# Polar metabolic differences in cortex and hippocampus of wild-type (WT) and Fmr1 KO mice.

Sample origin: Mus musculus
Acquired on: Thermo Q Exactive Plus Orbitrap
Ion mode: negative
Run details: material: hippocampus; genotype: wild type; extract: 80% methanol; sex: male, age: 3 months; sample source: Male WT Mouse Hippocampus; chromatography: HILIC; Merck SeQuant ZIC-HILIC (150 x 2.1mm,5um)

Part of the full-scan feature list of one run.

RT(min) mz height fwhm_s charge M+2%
0.21 94.979 1.5e6 82 - -
0.23 132.056 8.4e5 9 - -
0.23 109.039 7.5e5 26 1 -
0.38 107.035 1.2e6 10 - -
0.52 132.056 6.9e5 15 - -
0.86 83.024 6.5e5 38 - -
1.06 107.035 8.7e5 4 - -
1.06 83.024 6.8e5 9 - -
1.15 107.035 9.3e5 7 - -
1.15 132.056 6.7e5 10 - -
1.18 83.024 6.8e5 10 1 -
1.33 107.035 7.0e5 9 - -
1.40 807.499 7.6e5 10 1 -
1.40 881.520 6.7e5 10 - -
1.40 661.440 8.8e5 9 1 13
1.40 415.753 8.8e5 9 2 -
1.42 473.283 4.4e7 10 1 5
1.42 834.531 2.7e7 11 1 18
1.42 806.547 1.1e7 10 1 14
1.42 857.520 8.4e6 11 1 16
1.42 822.542 6.3e6 10 1 14
1.42 883.536 5.9e6 10 1 -
1.42 888.625 2.3e6 33 1 -
1.42 778.516 1.8e6 11 1 15
1.42 804.532 1.7e6 11 1 -
1.42 92.727 1.4e6 10 - -
1.42 833.520 1.4e6 11 - -
1.42 832.515 1.4e6 10 - -
1.42 465.305 1.3e6 10 1 -
1.42 747.520 1.2e6 11 1 11
1.42 98.396 1.2e6 10 - -
1.42 882.528 8.8e5 10 - -
1.42 850.574 8.1e5 34 - -
1.42 820.526 7.8e5 10 - -
1.42 809.514 7.1e5 14 - -
1.42 92.839 6.7e5 10 - -
1.42 416.761 1.2e7 10 2 -
1.42 393.769 2.1e6 20 - -
1.42 404.761 1.7e6 10 2 -
1.44 885.551 2.3e7 14 1 15
1.44 786.530 3.9e6 13 1 -
1.44 810.531 3.5e6 11 1 27
1.44 760.515 3.5e6 14 1 14
1.44 392.761 2.7e6 10 2 -
1.44 379.753 2.3e6 10 2 -
1.44 163.075 1.2e6 13 - -
1.44 838.563 1.2e6 14 1 19
1.44 418.777 8.0e5 9 1 -
1.44 335.187 6.6e5 10 1 -
1.45 421.227 2.7e6 13 1 3
1.45 515.265 6.6e5 10 1 -
1.47 394.270 9.9e5 35 2 -
1.47 443.248 7.8e5 7 1 9
1.47 481.246 7.1e5 10 2 -
1.49 311.296 1.2e6 18 - -
1.49 468.239 9.7e5 7 2 -
1.49 83.024 8.1e5 8 - -
1.50 339.200 1.3e7 17 1 2
1.51 374.245 3.9e6 17 1 3
1.51 482.254 3.8e6 12 2 -
1.51 106.040 2.4e6 6 - -
1.51 770.924 1.6e6 11 2 -
1.51 939.990 7.0e5 13 - -
1.52 325.184 2.1e7 20 1 4
1.52 293.178 1.3e6 23 - -
1.52 497.242 9.8e5 13 1 -
1.54 788.546 3.4e6 37 1 15
1.54 938.485 3.2e6 11 2 -
1.54 734.914 2.4e6 11 2 -
1.54 107.035 7.5e5 6 - -
1.54 311.169 2.2e7 18 1 5
1.56 279.164 7.6e5 17 - -
1.57 282.252 8.5e5 19 - -
1.57 410.237 8.3e5 23 - -
1.59 101.944 4.5e6 6 - -
1.59 283.264 1.1e8 22 1 2
1.59 265.148 1.4e7 16 1 1
1.59 303.233 6.3e6 17 1 -
1.61 916.473 1.5e7 14 2 -
1.61 281.249 4.4e6 20 - -
1.61 102.055 2.7e6 6 - -
1.61 890.640 1.4e6 25 - -
1.61 101.832 6.8e5 11 - -
1.61 327.233 8.6e5 20 1 -
1.63 917.481 1.1e8 23 2 -
1.63 297.153 7.9e6 18 1 6
1.63 102.000 5.3e6 8 - -
1.63 611.317 2.1e6 14 3 -
1.63 903.464 1.7e6 13 2 -
1.63 101.998 1.4e6 7 - -
1.63 102.111 1.1e6 16 - -
1.63 930.487 9.8e5 14 2 -
1.63 906.636 9.7e5 24 - -
1.64 255.233 2.0e8 20 1 1
1.64 599.321 8.7e6 33 - -
1.64 269.249 2.5e6 20 - -
1.64 297.243 1.3e6 16 - -
1.64 337.133 1.2e6 14 - -
1.66 241.217 3.2e6 17 1 -
1.66 878.605 1.9e6 30 - -
1.66 736.357 1.2e6 11 3 -
1.66 271.228 1.2e6 16 - -
1.66 299.259 1.1e6 19 1 -
1.66 267.144 6.8e5 15 - -
1.68 227.201 8.4e6 16 1 1
1.68 205.159 4.1e6 35 - -
1.68 269.212 1.4e6 15 1 -
1.68 253.217 1.2e6 18 1 -
1.68 569.272 1.2e6 25 - -
1.68 600.324 2.7e6 31 - -
1.68 524.300 1.3e6 30 1 -
1.70 106.040 7.4e6 6 - -
1.70 213.185 1.9e6 14 - -
1.70 107.035 1.8e6 4 - -
1.70 83.024 1.7e6 4 - -
1.70 101.942 1.4e6 37 - -
1.70 109.039 1.2e6 6 - -
1.70 879.609 1.1e6 30 1 -
1.70 145.051 1.0e6 4 - -
1.70 91.029 8.9e5 4 - -
1.70 132.056 7.6e5 4 - -
1.73 199.170 4.9e7 13 1 1
1.73 619.289 7.8e6 24 1 -
1.73 102.000 3.6e6 7 - -
1.73 255.222 1.0e6 17 - -
1.73 862.610 8.8e5 37 1 -
1.73 522.284 7.4e5 24 - -
1.73 568.268 3.9e6 27 - -
1.73 597.305 1.3e6 29 1 -
1.75 185.154 4.9e6 11 1 -
1.75 249.149 7.3e5 17 - -
1.75 206.162 7.1e5 35 - -
1.75 891.645 6.6e5 25 - -
1.77 211.133 3.3e6 14 1 -
1.77 269.139 3.0e6 11 1 -
1.80 171.138 7.7e6 11 1 -
1.80 571.289 2.3e6 27 1 7
1.80 556.326 1.3e6 23 1 -
1.80 721.681 9.8e5 20 3 -
1.82 722.353 1.5e7 14 3 -
1.82 209.154 3.4e6 10 1 -
1.82 731.697 1.7e6 21 3 -
1.82 351.218 1.1e6 12 1 -
1.82 773.437 1.1e6 40 - -
1.82 207.138 8.5e5 13 - -
1.82 80.263 7.5e5 7 - -
1.82 80.300 6.8e5 8 - -
1.83 253.145 3.6e6 10 1 -
1.84 157.122 1.7e8 10 1 -
1.84 143.107 1.3e6 4 - -
1.84 213.149 1.1e6 13 - -
1.87 771.932 5.5e6 42 1 6
1.87 249.113 2.3e6 9 1 -
1.87 406.148 1.1e6 10 1 12
1.87 165.040 6.7e5 16 - -
1.89 155.070 7.0e5 17 - -
1.90 221.081 6.5e5 8 - -
1.92 772.434 4.5e6 42 - -
1.92 201.113 8.8e5 11 - -
1.92 353.233 6.5e5 11 - -
1.94 143.107 8.2e6 10 - -
1.96 163.075 1.4e7 9 1 -
1.96 785.948 6.6e5 23 - -
1.99 931.496 8.2e6 35 2 -
1.99 242.176 7.1e6 8 1 -
1.99 106.040 2.8e6 6 - -
1.99 107.035 8.2e5 6 - -
1.99 635.542 6.9e5 7 2 -
2.01 254.698 8.8e5 12 3 -
2.01 933.504 8.5e5 27 - -
2.01 369.229 7.5e5 14 1 -
2.01 514.285 6.6e5 9 1 -
2.03 707.678 2.0e7 6 3 -
2.03 625.039 6.6e6 5 1 -
2.03 624.789 5.5e6 5 2 -
2.03 699.005 2.5e6 4 3 -
2.03 625.541 2.5e6 5 - -
2.03 632.047 1.4e6 6 - -
2.03 833.388 1.3e6 6 3 -
2.03 78.669 1.2e6 6 - -
2.03 631.797 1.1e6 6 2 -
2.06 708.349 1.5e8 7 3 -
2.06 614.537 1.6e7 5 2 -
2.06 614.286 1.4e7 5 2 -
2.06 78.744 8.2e6 7 1 -
2.06 78.707 8.0e6 7 - -
2.06 285.126 7.1e6 6 1 2
2.06 78.781 5.2e6 6 - -
2.06 129.091 4.8e6 10 1 -
2.06 819.385 4.4e6 7 3 -
2.06 78.818 2.6e6 7 - -
2.06 78.705 2.3e6 6 - -
2.06 78.743 2.3e6 7 - -
2.06 177.055 2.0e6 7 - -
2.06 171.102 1.9e6 11 - -
2.06 614.033 1.6e6 4 - -
2.06 603.280 1.6e6 5 - -
2.06 717.021 1.5e6 7 3 -
2.06 549.647 1.2e6 4 - -
2.06 613.782 1.2e6 5 - -
2.06 549.447 9.9e5 5 - -
2.06 727.037 9.3e5 7 3 -
2.06 708.749 9.1e5 7 3 -
2.06 225.149 7.7e5 6 2 -
2.06 157.086 7.5e5 7 - -
2.06 558.049 7.1e5 5 - -
2.06 183.004 7.0e5 9 - -
2.06 708.633 7.0e5 7 3 -
2.06 558.250 6.5e5 3 - -
2.06 173.117 6.4e5 7 - -
2.06 603.784 1.9e7 6 2 -
2.06 621.545 2.7e6 6 2 -
2.06 603.531 1.9e6 5 - -
2.06 549.848 1.0e6 6 - -
2.06 581.184 9.5e5 6 1 -
2.06 237.124 6.8e5 9 1 -
2.06 687.311 6.5e5 4 2 -
2.08 604.035 2.3e7 6 1 -
2.08 717.693 1.8e7 9 3 -
2.08 604.536 8.2e6 5 - -
2.08 805.381 6.4e6 7 3 -
2.08 115.075 3.5e6 9 - -
2.08 165.055 3.4e6 7 - -
2.08 611.042 2.9e6 6 2 -
2.08 610.791 2.3e6 6 2 -
2.08 621.294 2.3e6 6 2 -
2.08 933.001 2.2e6 31 - -
2.08 78.706 1.9e6 10 - -
2.08 78.780 1.5e6 6 - -
2.08 713.681 1.1e6 9 3 -
2.08 214.144 1.1e6 6 - -
2.08 79.782 9.9e5 7 - -
2.08 828.728 9.7e5 6 3 -
2.08 207.012 8.6e5 17 - -
2.08 236.092 8.2e5 7 - -
2.08 273.128 6.7e5 4 1 -
2.08 479.301 1.1e6 7 - -
2.08 290.088 8.7e5 9 1 -
2.10 814.726 7.7e5 7 3 -
2.13 78.744 2.7e6 4 - -
2.15 106.040 2.7e6 6 - -
2.39 107.035 8.4e5 14 - -
2.49 180.033 8.0e5 26 - -
2.71 107.035 8.2e5 19 - -
2.95 98.948 9.6e5 11 - -
2.95 614.537 8.4e5 13 2 -
2.97 614.286 7.4e5 13 2 -
3.04 121.039 7.8e6 20 1 -
3.04 125.034 1.5e6 27 - -
3.07 190.054 9.3e5 53 1 -
3.09 166.053 6.5e5 61 - -
3.11 121.028 3.2e6 27 1 -
3.11 157.122 2.1e6 109 - -
3.23 603.784 6.5e5 22 - -
3.31 176.038 6.8e5 37 1 -
3.43 210.007 9.4e5 29 - -
3.74 135.049 6.7e5 9 - -
3.86 133.991 3.4e6 19 1 -
3.91 121.040 7.2e5 89 - -
3.93 106.040 2.4e6 16 - -
3.98 111.019 2.9e6 24 1 -
4.00 604.035 8.1e5 37 - -
4.05 107.035 1.2e6 33 - -
4.05 135.043 8.1e5 14 - -
4.07 192.033 8.5e5 34 - -
4.10 135.049 2.5e6 26 1 -
4.12 266.089 8.2e5 24 - -
4.15 134.046 4.5e7 29 - -
4.15 541.172 1.7e6 19 1 4
4.15 533.187 1.4e6 20 1 4
4.15 135.043 8.4e5 14 - -
4.19 217.119 7.2e5 30 - -
4.31 166.053 7.0e5 59 - -
4.41 87.007 1.1e6 22 - -
4.48 166.053 7.7e5 10 - -
4.55 218.103 1.2e7 45 - -
4.55 166.053 7.1e5 23 - -
4.58 107.035 8.0e5 9 - -
4.60 219.106 1.3e6 46 1 -
4.65 110.975 5.7e6 20 - -
4.67 112.050 8.4e5 19 1 -
4.67 355.045 6.8e5 16 1 5
4.72 462.173 6.6e5 14 1 4
4.77 106.040 1.5e6 11 1 -
4.86 166.017 2.0e7 14 1 5
4.86 178.017 1.4e7 10 - -
4.86 164.071 8.5e6 19 1 -
4.86 487.132 1.6e6 17 1 4
4.86 410.088 1.1e6 19 1 4
4.89 111.019 2.1e7 23 1 1
4.89 495.118 1.8e6 21 1 4
4.91 89.023 6.6e6 6 1 2
4.91 82.953 8.2e5 10 - -
4.92 243.062 4.4e6 21 1 1
4.94 181.050 3.6e6 23 1 -
4.94 157.122 1.8e6 6 - -
4.94 196.028 6.8e5 23 - -
4.98 82.953 8.0e5 9 - -
4.98 166.053 6.7e5 77 - -
5.03 178.017 2.0e7 20 1 5
5.05 340.083 7.2e5 17 - -
5.08 341.080 2.8e6 17 1 3
5.10 89.023 1.2e8 11 - -
5.10 103.039 8.6e5 19 - -
5.13 94.979 1.2e6 67 - -
5.20 103.039 9.8e5 35 - -
5.22 89.023 1.7e8 7 - -
5.22 130.086 5.4e6 11 - -
5.22 106.040 9.9e5 7 - -
5.24 135.030 2.4e7 24 - -
5.24 188.060 1.7e6 18 1 27
5.24 92.024 1.2e6 21 - -
5.24 293.052 6.7e5 17 1 -
5.27 189.057 6.3e6 20 1 1
5.27 91.039 8.8e5 20 - -
5.29 160.061 8.0e5 35 1 -
5.29 157.012 6.4e5 24 - -
5.31 89.023 2.5e8 7 - -
5.31 130.086 7.5e6 6 - -
5.36 89.020 2.2e6 8 - -
5.36 71.012 6.5e5 10 - -
5.38 130.086 8.5e6 28 - -
5.38 270.975 7.6e5 21 - -
5.38 89.032 6.4e5 6 - -
5.43 90.026 1.2e7 16 1 -
5.43 89.032 6.9e5 4 - -
5.46 187.041 1.0e8 21 1 1
5.46 186.045 2.5e7 21 1 26
5.46 221.012 9.0e6 3 1 4
5.46 89.020 3.2e6 6 - -
5.46 88.995 1.0e6 13 - -
5.46 89.050 8.7e5 10 - -
5.46 71.012 6.9e5 13 - -
5.48 87.007 1.6e6 25 - -
5.48 686.142 8.4e5 28 - -
5.50 89.023 3.7e8 10 1 1
5.55 90.026 1.3e7 10 - -
5.55 365.091 8.9e5 19 1 -
5.60 89.023 3.1e8 8 - -
5.62 221.012 7.1e6 3 1 3
5.67 106.040 1.8e6 7 - -
5.67 152.001 8.6e5 17 - -
5.71 217.082 3.5e6 24 - -
5.74 89.023 9.7e7 8 - -
5.76 289.056 6.6e5 27 1 -
5.77 267.074 9.5e7 22 1 -
5.77 268.071 1.1e6 22 - -
5.79 136.033 1.4e6 21 - -
5.79 92.024 1.1e6 9 - -
5.79 535.154 6.6e6 18 1 5
5.81 169.017 1.1e6 18 - -
5.81 269.078 1.1e6 20 - -
5.81 557.136 7.2e5 26 1 -
5.86 128.034 6.5e6 31 - -
5.86 330.069 1.3e6 20 - -
5.90 157.122 1.8e6 71 - -
5.90 148.043 1.8e6 17 - -
5.95 89.023 4.7e7 9 1 -
5.97 129.018 7.9e5 6 - -
6.00 203.082 5.7e6 20 1 -
6.02 187.072 4.5e6 23 1 -
6.02 254.015 1.0e6 14 1 -
6.05 89.023 3.3e7 7 - -
6.05 76.969 6.5e5 9 - -
6.09 199.072 9.9e5 23 1 2
6.14 89.023 2.6e7 9 1 -
6.14 129.018 1.2e6 17 - -
6.14 76.969 7.2e5 7 - -
6.17 146.045 3.1e6 17 1 -
6.24 242.078 5.4e6 18 - -
6.24 157.122 1.7e6 7 - -
6.29 189.040 1.9e6 23 - -
6.31 89.023 2.5e7 9 1 -
6.31 90.026 8.5e5 11 - -
6.33 125.993 7.9e5 22 - -
6.33 79.956 7.8e5 22 - -
6.36 124.990 3.3e7 23 1 5
6.36 185.021 8.4e6 30 - -
6.36 94.979 3.6e6 37 - -
6.38 76.969 8.7e5 16 - -
6.40 93.033 1.5e6 384 - -
6.43 89.023 2.6e7 12 - -
6.48 106.040 2.0e6 6 - -
6.48 107.035 7.3e5 6 - -
6.52 157.122 1.7e6 172 - -
6.52 243.062 1.1e6 20 1 3
6.55 89.023 2.3e7 7 1 -
6.62 116.070 4.7e6 20 1 -
6.62 784.151 6.4e5 32 1 8
6.69 151.025 1.0e7 23 1 -
6.69 173.056 9.9e5 20 1 -
6.72 152.995 2.3e6 19 1 -
6.77 90.026 7.6e5 16 - -
6.79 282.084 6.6e6 19 1 -
6.79 76.969 9.0e5 69 - -
6.81 89.023 1.9e7 7 - -
6.84 129.018 3.2e6 47 1 -
6.84 191.019 2.4e6 37 - -
6.86 114.055 2.9e6 19 1 -
6.93 106.040 1.4e6 9 - -
